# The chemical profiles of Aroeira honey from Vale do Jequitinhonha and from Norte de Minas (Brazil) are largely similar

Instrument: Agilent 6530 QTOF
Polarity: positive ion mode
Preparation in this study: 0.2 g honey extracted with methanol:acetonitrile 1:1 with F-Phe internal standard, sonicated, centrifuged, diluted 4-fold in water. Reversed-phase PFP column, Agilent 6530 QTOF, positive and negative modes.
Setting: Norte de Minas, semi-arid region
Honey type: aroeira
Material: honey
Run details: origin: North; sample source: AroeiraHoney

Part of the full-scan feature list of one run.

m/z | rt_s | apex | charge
122.097 | 214 | 2.3e3 | -
149.060 | 214 | 1.4e3 | -
179.069 | 214 | 1.3e3 | -
100.958 | 215 | 1.4e3 | -
279.157 | 215 | 1.2e3 | -
136.990 | 215 | 9.9e2 | -
244.944 | 215 | 1.3e3 | -
127.073 | 215 | 1.2e3 | -
114.969 | 215 | 1.1e3 | -
241.031 | 216 | 1.5e3 | -
166.959 | 216 | 1.3e3 | -
186.968 | 216 | 1.1e3 | -
207.031 | 217 | 1.3e3 | -
174.969 | 217 | 1.1e3 | -
143.034 | 217 | 1.0e3 | -
203.094 | 217 | 9.8e2 | -
180.974 | 218 | 1.7e3 | -
329.174 | 218 | 1.4e3 | -
381.145 | 218 | 2.6e3 | -
316.994 | 218 | 1.4e3 | -
204.058 | 218 | 1.4e3 | -
216.121 | 219 | 1.4e3 | -
144.984 | 219 | 1.2e3 | -
144.980 | 219 | 1.3e3 | -
100.933 | 220 | 2.0e3 | -
256.082 | 220 | 1.0e3 | -
156.959 | 220 | 1.0e3 | -
167.035 | 220 | 1.0e3 | -
241.027 | 220 | 1.1e3 | -
136.061 | 221 | 1.4e3 | -
353.303 | 221 | 1.4e3 | -
122.055 | 222 | 1.1e3 | -
235.012 | 222 | 1.0e3 | -
274.090 | 222 | 9.8e2 | -
303.103 | 222 | 1.1e3 | -
245.070 | 222 | 1.1e3 | -
114.948 | 223 | 1.7e3 | -
238.071 | 223 | 1.3e3 | -
270.968 | 223 | 1.2e3 | -
137.964 | 223 | 1.1e3 | -
137.046 | 223 | 3.6e3 | -
393.136 | 223 | 3.6e3 | -
122.097 | 224 | 2.9e3 | -
149.064 | 224 | 1.8e3 | -
109.943 | 224 | 1.7e3 | -
100.956 | 224 | 1.4e3 | -
315.154 | 224 | 1.3e3 | -
142.904 | 224 | 1.3e3 | -
217.065 | 224 | 1.1e3 | -
297.239 | 225 | 1.8e3 | -
130.993 | 225 | 1.1e3 | -
240.124 | 225 | 1.1e3 | -
150.111 | 225 | 1.1e3 | -
107.069 | 225 | 9.8e2 | -
315.158 | 225 | 1.5e3 | -
116.070 | 225 | 1.4e3 | -
415.078 | 226 | 1.2e3 | -
124.039 | 226 | 1.1e3 | -
174.968 | 227 | 1.0e3 | -
216.123 | 228 | 2.1e3 | -
146.081 | 228 | 1.3e3 | -
141.958 | 228 | 1.2e3 | -
276.145 | 228 | 1.2e3 | -
116.931 | 228 | 1.2e3 | -
228.085 | 228 | 1.1e3 | -
137.965 | 228 | 1.0e3 | -
158.119 | 228 | 1.7e3 | -
241.027 | 228 | 1.6e3 | -
129.055 | 229 | 1.0e3 | -
240.943 | 229 | 2.7e3 | -
254.995 | 229 | 1.5e3 | -
111.044 | 230 | 1.4e3 | -
250.087 | 230 | 1.1e3 | -
152.072 | 230 | 1.7e3 | -
232.133 | 231 | 2.6e3 | -
244.941 | 231 | 1.8e3 | -
407.116 | 231 | 1.9e3 | -
167.033 | 231 | 1.7e3 | -
141.002 | 231 | 1.2e3 | -
204.055 | 231 | 1.1e3 | -
145.008 | 231 | 1.0e3 | -
339.128 | 232 | 1.8e3 | -
441.801 | 232 | 1.3e3 | -
215.137 | 232 | 1.1e3 | -
215.140 | 233 | 1.2e3 | -
185.042 | 233 | 1.1e3 | -
137.964 | 233 | 1.3e3 | -
156.924 | 233 | 1.2e3 | -
140.107 | 234 | 2.5e3 | -
113.034 | 234 | 3.4e3 | -
316.995 | 234 | 1.5e3 | -
152.982 | 235 | 1.3e3 | -
182.997 | 235 | 1.0e3 | -
130.050 | 235 | 2.6e3 | -
204.057 | 235 | 1.6e3 | -
144.065 | 236 | 1.4e3 | -
267.057 | 236 | 1.2e3 | -
186.112 | 236 | 1.2e3 | -
141.112 | 236 | 9.8e2 | -
109.944 | 237 | 1.9e3 | -
353.303 | 237 | 1.4e3 | -
124.991 | 237 | 1.1e3 | -
304.073 | 237 | 1.0e3 | -
125.928 | 237 | 1.0e3 | -
122.096 | 237 | 2.7e3 | -
109.943 | 237 | 1.8e3 | -
255.269 | 237 | 9.9e2 | -
177.163 | 238 | 1.0e3 | -
303.147 | 238 | 1.0e3 | -
297.241 | 238 | 1.9e3 | -
140.959 | 238 | 1.8e3 | -
339.127 | 238 | 1.6e3 | -
149.060 | 238 | 1.6e3 | -
179.072 | 238 | 1.4e3 | -
136.061 | 238 | 1.3e3 | -
289.091 | 238 | 1.1e3 | -
137.046 | 239 | 4.1e3 | -
316.999 | 239 | 1.3e3 | -
114.057 | 239 | 1.2e3 | -
271.264 | 239 | 1.0e3 | -
394.300 | 239 | 1.0e3 | -
102.129 | 240 | 1.6e3 | -
186.968 | 241 | 1.2e3 | -
134.893 | 241 | 1.2e3 | -
204.057 | 241 | 1.2e3 | -
140.987 | 242 | 1.4e3 | -
415.073 | 242 | 1.2e3 | -
114.949 | 243 | 1.8e3 | -
324.154 | 243 | 1.3e3 | -
185.042 | 243 | 1.1e3 | -
158.996 | 243 | 1.4e3 | -
276.142 | 244 | 1.4e3 | -
100.933 | 244 | 2.4e3 | -
109.943 | 245 | 2.3e3 | -
124.040 | 245 | 1.5e3 | -
122.097 | 245 | 3.1e3 | -
121.029 | 245 | 2.4e3 | -
161.059 | 245 | 2.0e3 | -
315.157 | 245 | 1.9e3 | -
167.033 | 245 | 1.6e3 | -
273.183 | 245 | 1.3e3 | -
175.921 | 245 | 1.0e3 | -
329.173 | 246 | 2.7e3 | -
105.034 | 246 | 9.9e2 | -
254.995 | 246 | 1.3e3 | -
161.038 | 246 | 1.3e3 | -
279.159 | 247 | 1.8e3 | -
166.959 | 248 | 1.7e3 | -
116.931 | 248 | 1.4e3 | -
111.011 | 248 | 1.3e3 | -
316.996 | 248 | 1.3e3 | -
179.069 | 248 | 1.2e3 | -
226.997 | 249 | 1.4e3 | -
180.973 | 249 | 1.4e3 | -
162.961 | 249 | 1.8e3 | -
164.999 | 251 | 1.8e3 | -
270.968 | 251 | 1.3e3 | -
241.027 | 251 | 1.3e3 | -
419.317 | 251 | 1.2e3 | -
133.046 | 251 | 1.2e3 | -
393.136 | 251 | 1.3e3 | -
113.006 | 251 | 1.2e3 | -
163.001 | 251 | 1.0e3 | -
274.099 | 252 | 1.6e3 | -
144.995 | 252 | 1.5e3 | -
166.996 | 252 | 1.1e3 | -
353.035 | 252 | 1.0e3 | -
114.056 | 252 | 1.2e3 | -
217.001 | 252 | 1.1e3 | -
129.022 | 253 | 2.8e3 | -
276.113 | 253 | 2.7e3 | -
231.073 | 253 | 2.2e3 | -
227.000 | 253 | 1.7e3 | -
142.995 | 253 | 1.1e3 | -
247.049 | 253 | 4.2e3 | -
138.967 | 253 | 3.5e3 | -
215.139 | 253 | 2.3e3 | -
211.021 | 253 | 1.0e3 | -
337.045 | 254 | 1.8e3 | -
178.966 | 254 | 1.1e3 | -
114.969 | 254 | 1.3e3 | -
353.040 | 254 | 1.2e3 | -
192.974 | 254 | 1.1e3 | -
161.039 | 255 | 1.2e3 | -
407.114 | 256 | 1.1e3 | -
198.932 | 257 | 9.9e2 | -
119.036 | 257 | 1.6e3 | -
122.967 | 258 | 2.0e3 | -
109.944 | 258 | 1.6e3 | -
140.957 | 258 | 1.6e3 | -
122.096 | 259 | 2.1e3 | -
241.031 | 259 | 1.1e3 | -
141.959 | 259 | 1.3e3 | -
137.064 | 260 | 3.6e3 | -
124.992 | 260 | 1.0e3 | -
326.125 | 262 | 1.0e3 | -
141.003 | 262 | 1.0e3 | -
254.995 | 263 | 1.4e3 | -
134.941 | 263 | 1.1e3 | -
114.948 | 263 | 1.5e3 | -
